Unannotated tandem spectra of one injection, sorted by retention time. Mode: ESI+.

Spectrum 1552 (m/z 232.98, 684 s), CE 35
low abundance [≤ 5 %] | 211.00 / 216.05
less abundant [5–20 %] | 152.98 / 171.24 / 174.17 / 176.97 / 187.01 / 191.20 / 192.94 / 194.90 / 213.97 / 215.06 / 218.01
abundant [> 20 %] | 191.92 / 209.89

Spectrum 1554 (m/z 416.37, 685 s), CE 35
low abundance [≤ 5 %] | 331.13 / 334.47 / 355.89 / 401.16
less abundant [5–20 %] | 259.16 / 348.35 / 375.04 / 388.02 / 393.25 / 397.95 / 399.28
abundant [> 20 %] | 369.97 / 371.10

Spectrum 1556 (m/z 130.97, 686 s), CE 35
low abundance [≤ 5 %] | 86.99 / 109.94
less abundant [5–20 %] | 112.99
abundant [> 20 %] | 84.91

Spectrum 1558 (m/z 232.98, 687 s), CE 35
low abundance [≤ 5 %] | 177.02 / 187.04 / 214.06 / 216.10
less abundant [5–20 %] | 153.01 / 171.11 / 174.22 / 192.91 / 194.98 / 215.09 / 217.97
abundant [> 20 %] | 191.77 / 209.75

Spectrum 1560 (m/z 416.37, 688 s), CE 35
low abundance [≤ 5 %] | 240.94 / 246.14 / 329.49 / 346.50 / 356.11
less abundant [5–20 %] | 259.16 / 328.10 / 331.14 / 353.08 / 371.68 / 375.14 / 388.03 / 388.96 / 393.00 / 399.08 / 416.10
abundant [> 20 %] | 369.98 / 371.00 / 397.99

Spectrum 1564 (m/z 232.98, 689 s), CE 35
low abundance [≤ 5 %] | 210.81 / 214.00 / 216.11
less abundant [5–20 %] | 153.04 / 171.18 / 174.29 / 176.98 / 187.07 / 192.91 / 194.98 / 209.22 / 215.10 / 218.00
abundant [> 20 %] | 191.26 / 191.92 / 209.89

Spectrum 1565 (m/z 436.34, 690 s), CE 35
abundant [> 20 %] | 391.11 / 392.07

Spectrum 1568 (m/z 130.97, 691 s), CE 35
low abundance [≤ 5 %] | 110.04 / 118.83
less abundant [5–20 %] | 113.00
abundant [> 20 %] | 84.86

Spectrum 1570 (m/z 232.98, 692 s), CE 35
low abundance [≤ 5 %] | 187.11 / 209.09 / 211.01 / 214.10
less abundant [5–20 %] | 153.02 / 171.16 / 174.14 / 176.94 / 191.23 / 193.02 / 194.94 / 215.10 / 218.01
abundant [> 20 %] | 192.00 / 209.91

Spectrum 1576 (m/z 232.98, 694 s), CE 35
low abundance [≤ 5 %] | 210.86 / 213.98 / 216.17
less abundant [5–20 %] | 153.01 / 171.17 / 174.24 / 176.87 / 187.12 / 191.15 / 192.93 / 194.94 / 215.03 / 217.83
abundant [> 20 %] | 191.98 / 209.81

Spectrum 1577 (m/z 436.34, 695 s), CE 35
low abundance [≤ 5 %] | 418.91
abundant [> 20 %] | 391.47 / 392.19

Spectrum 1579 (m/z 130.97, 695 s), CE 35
low abundance [≤ 5 %] | 81.55 / 87.03 / 109.96 / 118.80
less abundant [5–20 %] | 113.03
abundant [> 20 %] | 84.86

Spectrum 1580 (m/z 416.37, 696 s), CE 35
low abundance [≤ 5 %] | 147.26 / 259.03 / 276.39 / 353.01 / 374.84
less abundant [5–20 %] | 346.09 / 370.10 / 375.68 / 388.10 / 397.73 / 398.97 / 406.75
abundant [> 20 %] | 371.04

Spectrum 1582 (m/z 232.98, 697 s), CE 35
low abundance [≤ 5 %] | 210.87 / 213.99
less abundant [5–20 %] | 153.03 / 171.22 / 174.22 / 176.93 / 187.10 / 191.25 / 192.95 / 194.95 / 215.09 / 217.99
abundant [> 20 %] | 191.94 / 209.81

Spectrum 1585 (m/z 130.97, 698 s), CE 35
low abundance [≤ 5 %] | 87.09 / 118.82
less abundant [5–20 %] | 110.02 / 113.04
abundant [> 20 %] | 84.88

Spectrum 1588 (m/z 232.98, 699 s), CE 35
low abundance [≤ 5 %] | 187.11 / 210.92 / 213.95
less abundant [5–20 %] | 153.08 / 171.21 / 174.14 / 177.00 / 191.27 / 192.97 / 194.97 / 215.06 / 217.99
abundant [> 20 %] | 191.99 / 209.86

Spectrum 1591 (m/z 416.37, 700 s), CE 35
low abundance [≤ 5 %] | 251.50 / 328.04 / 329.09 / 357.70 / 373.90 / 375.41 / 393.21 / 399.10 / 416.16
less abundant [5–20 %] | 353.04 / 387.95 / 397.99
abundant [> 20 %] | 370.99

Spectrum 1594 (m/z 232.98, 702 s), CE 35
low abundance [≤ 5 %] | 187.13 / 209.23 / 210.83 / 214.10
less abundant [5–20 %] | 153.03 / 171.16 / 174.14 / 176.92 / 191.22 / 193.02 / 194.88 / 215.09 / 217.95
abundant [> 20 %] | 191.95 / 209.89

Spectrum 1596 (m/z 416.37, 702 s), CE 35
low abundance [≤ 5 %] | 269.99 / 274.74 / 288.88 / 331.06 / 331.97 / 336.22 / 350.36 / 387.67 / 391.21 / 396.09 / 399.24 / 401.06 / 406.39
less abundant [5–20 %] | 375.16 / 388.51 / 398.12
abundant [> 20 %] | 370.01 / 371.12

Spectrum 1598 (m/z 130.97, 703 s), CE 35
low abundance [≤ 5 %] | 87.04 / 118.95
less abundant [5–20 %] | 109.96 / 113.04
abundant [> 20 %] | 84.98

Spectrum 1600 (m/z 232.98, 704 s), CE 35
low abundance [≤ 5 %] | 187.05 / 209.00 / 214.07
less abundant [5–20 %] | 152.99 / 171.14 / 174.20 / 177.00 / 193.05 / 194.91 / 210.96 / 215.11 / 218.07
abundant [> 20 %] | 191.35 / 191.97 / 209.89

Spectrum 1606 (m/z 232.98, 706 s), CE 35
low abundance [≤ 5 %] | 187.06 / 209.15 / 210.92 / 216.18
less abundant [5–20 %] | 153.09 / 171.23 / 174.15 / 177.03 / 191.24 / 192.96 / 194.93 / 214.23 / 215.11 / 218.01
abundant [> 20 %] | 191.91 / 209.87

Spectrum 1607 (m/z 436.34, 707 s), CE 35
abundant [> 20 %] | 391.99

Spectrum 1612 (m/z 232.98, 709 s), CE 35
low abundance [≤ 5 %] | 176.90 / 187.06 / 210.90 / 214.12
less abundant [5–20 %] | 153.09 / 171.10 / 174.23 / 192.92 / 195.01 / 215.11 / 218.02
abundant [> 20 %] | 191.88 / 209.88

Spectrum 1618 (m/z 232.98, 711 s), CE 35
low abundance [≤ 5 %] | 187.11 / 210.91 / 214.08
less abundant [5–20 %] | 153.08 / 171.17 / 174.25 / 176.92 / 191.24 / 192.94 / 194.96 / 215.09 / 217.94
abundant [> 20 %] | 191.94 / 209.81

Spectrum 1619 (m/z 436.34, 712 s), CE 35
low abundance [≤ 5 %] | 149.15
less abundant [5–20 %] | 418.92
abundant [> 20 %] | 391.64 / 392.34

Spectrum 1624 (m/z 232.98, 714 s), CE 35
low abundance [≤ 5 %] | 187.03 / 210.84
less abundant [5–20 %] | 153.06 / 171.17 / 174.21 / 176.92 / 191.26 / 193.02 / 194.91 / 215.10 / 217.93
abundant [> 20 %] | 191.92 / 209.79

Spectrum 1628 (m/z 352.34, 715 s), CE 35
low abundance [≤ 5 %] | 127.11 / 128.07 / 321.09 / 338.94
less abundant [5–20 %] | 307.02 / 308.06 / 311.33 / 335.14
abundant [> 20 %] | 312.32 / 329.58 / 330.20

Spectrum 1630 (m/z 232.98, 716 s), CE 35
low abundance [≤ 5 %] | 171.22 / 176.98 / 187.01 / 210.88 / 214.06 / 216.10
less abundant [5–20 %] | 153.00 / 174.26 / 191.25 / 192.96 / 194.96 / 215.10 / 218.02
abundant [> 20 %] | 191.94 / 209.81

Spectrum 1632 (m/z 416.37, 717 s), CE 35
low abundance [≤ 5 %] | 241.34 / 327.28 / 348.90 / 383.19
less abundant [5–20 %] | 347.78 / 356.25 / 374.84 / 388.00
abundant [> 20 %] | 370.03 / 371.20 / 398.85

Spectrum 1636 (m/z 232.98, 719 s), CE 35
low abundance [≤ 5 %] | 177.04 / 187.04 / 210.94 / 214.09
less abundant [5–20 %] | 152.97 / 171.19 / 174.20 / 191.15 / 192.93 / 194.95 / 215.09 / 217.91
abundant [> 20 %] | 191.87 / 209.80

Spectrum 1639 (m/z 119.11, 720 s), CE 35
low abundance [≤ 5 %] | 56.99 / 73.09 / 77.00 / 105.68 / 116.37
less abundant [5–20 %] | 86.85 / 109.91
abundant [> 20 %] | 60.03 / 69.02 / 74.94 / 91.02 / 98.48 / 100.92 / 107.34

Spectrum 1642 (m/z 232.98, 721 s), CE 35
low abundance [≤ 5 %] | 177.08 / 187.04 / 210.93
less abundant [5–20 %] | 153.03 / 171.24 / 174.19 / 191.27 / 192.94 / 194.91 / 215.07 / 218.01
abundant [> 20 %] | 191.93 / 209.81

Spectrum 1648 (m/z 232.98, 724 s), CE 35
low abundance [≤ 5 %] | 187.09 / 210.93
less abundant [5–20 %] | 153.10 / 171.18 / 174.15 / 177.09 / 191.21 / 193.05 / 195.00 / 215.07 / 217.95
abundant [> 20 %] | 191.95 / 209.84

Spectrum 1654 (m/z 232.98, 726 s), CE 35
low abundance [≤ 5 %] | 187.06 / 210.97 / 214.25
less abundant [5–20 %] | 153.00 / 171.15 / 174.21 / 176.97 / 191.19 / 193.02 / 194.95 / 215.14 / 218.00
abundant [> 20 %] | 191.95 / 209.89

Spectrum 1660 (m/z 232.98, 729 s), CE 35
low abundance [≤ 5 %] | 187.06 / 210.89 / 214.05
less abundant [5–20 %] | 153.02 / 171.21 / 174.19 / 176.96 / 192.95 / 194.93 / 215.08 / 218.00
abundant [> 20 %] | 191.31 / 191.99 / 209.77

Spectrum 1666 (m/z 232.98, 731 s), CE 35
low abundance [≤ 5 %] | 171.16 / 210.87
less abundant [5–20 %] | 152.97 / 174.21 / 176.98 / 192.98 / 194.97 / 215.04 / 218.01
abundant [> 20 %] | 191.86 / 209.84

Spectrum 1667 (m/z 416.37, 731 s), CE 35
low abundance [≤ 5 %] | 269.41 / 285.16 / 331.16 / 349.03 / 374.72 / 375.77 / 387.97 / 393.59 / 401.41
less abundant [5–20 %] | 371.85 / 397.87 / 398.88
abundant [> 20 %] | 370.07 / 371.16

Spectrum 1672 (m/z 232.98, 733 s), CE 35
low abundance [≤ 5 %] | 171.21 / 177.00 / 186.94 / 210.83
less abundant [5–20 %] | 153.11 / 174.25 / 191.26 / 192.95 / 194.90 / 215.13 / 217.95
abundant [> 20 %] | 191.95 / 209.82

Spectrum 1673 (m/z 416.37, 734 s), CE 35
low abundance [≤ 5 %] | 259.03 / 331.41 / 360.12 / 368.18 / 373.30 / 382.33
less abundant [5–20 %] | 292.10 / 353.18 / 356.03 / 370.15 / 375.27 / 388.06 / 397.88 / 399.05 / 401.45
abundant [> 20 %] | 371.21

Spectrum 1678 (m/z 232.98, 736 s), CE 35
low abundance [≤ 5 %] | 177.08 / 187.08 / 210.89
less abundant [5–20 %] | 153.04 / 171.15 / 174.23 / 191.27 / 192.95 / 194.95 / 215.15 / 217.95
abundant [> 20 %] | 191.91 / 209.84

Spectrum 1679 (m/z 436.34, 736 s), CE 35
low abundance [≤ 5 %] | 418.98
less abundant [5–20 %] | 390.61
abundant [> 20 %] | 391.61 / 392.22

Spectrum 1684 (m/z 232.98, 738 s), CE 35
low abundance [≤ 5 %] | 171.23 / 187.09 / 210.83
less abundant [5–20 %] | 152.96 / 174.23 / 176.90 / 193.03 / 195.02 / 215.03 / 218.02
abundant [> 20 %] | 191.30 / 191.97 / 209.86

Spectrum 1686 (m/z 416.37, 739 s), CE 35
low abundance [≤ 5 %] | 264.21 / 277.11 / 313.10 / 328.12 / 359.18 / 384.28 / 389.07 / 400.75 / 407.03
less abundant [5–20 %] | 259.13 / 283.23 / 330.97 / 353.17 / 370.25 / 375.15 / 387.85 / 397.90 / 399.13 / 416.35
abundant [> 20 %] | 371.17

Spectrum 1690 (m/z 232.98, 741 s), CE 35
low abundance [≤ 5 %] | 171.14 / 210.95
less abundant [5–20 %] | 153.10 / 174.25 / 176.97 / 191.23 / 192.96 / 194.88 / 215.07 / 217.95
abundant [> 20 %] | 191.94 / 209.82

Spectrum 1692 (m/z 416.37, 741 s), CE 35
low abundance [≤ 5 %] | 330.95 / 348.07 / 348.97 / 353.38 / 372.61 / 378.61 / 387.71 / 398.90
less abundant [5–20 %] | 206.29 / 258.91 / 374.94 / 380.94 / 393.05 / 397.97
abundant [> 20 %] | 369.91 / 371.04

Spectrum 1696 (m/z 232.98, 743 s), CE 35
low abundance [≤ 5 %] | 210.93
less abundant [5–20 %] | 153.08 / 171.23 / 174.18 / 177.01 / 193.04 / 194.91 / 209.28 / 215.11 / 218.00
abundant [> 20 %] | 191.36 / 191.97 / 209.94

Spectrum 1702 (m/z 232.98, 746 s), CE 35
low abundance [≤ 5 %] | 177.00 / 210.93 / 215.07
less abundant [5–20 %] | 153.00 / 171.14 / 174.32 / 191.30 / 193.01 / 194.94 / 218.00
abundant [> 20 %] | 191.94 / 209.89

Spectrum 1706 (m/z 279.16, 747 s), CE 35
low abundance [≤ 5 %] | 209.25 / 219.14 / 223.26 / 236.19 / 250.16 / 263.26
less abundant [5–20 %] | 221.25 / 229.33 / 237.26 / 238.11 / 243.42 / 251.31 / 262.17 / 264.24 / 265.31 / 279.29
abundant [> 20 %] | 149.08 / 167.06 / 201.12 / 204.93 / 261.12

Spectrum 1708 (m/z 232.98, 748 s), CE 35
low abundance [≤ 5 %] | 187.00 / 210.94
less abundant [5–20 %] | 153.06 / 171.17 / 174.14 / 177.09 / 193.01 / 194.93 / 215.05 / 218.02
abundant [> 20 %] | 191.23 / 191.91 / 209.83

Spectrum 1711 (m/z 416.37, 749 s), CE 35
low abundance [≤ 5 %] | 197.25 / 231.63 / 288.31 / 319.52 / 341.74 / 351.18 / 354.12 / 356.07 / 387.82 / 394.82
less abundant [5–20 %] | 259.07 / 331.35 / 348.14 / 374.14 / 375.00 / 393.27 / 396.22 / 397.91 / 399.00 / 400.11
abundant [> 20 %] | 370.00 / 371.12

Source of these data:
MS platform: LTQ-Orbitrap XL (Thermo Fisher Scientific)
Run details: blank or medium control
Dataset: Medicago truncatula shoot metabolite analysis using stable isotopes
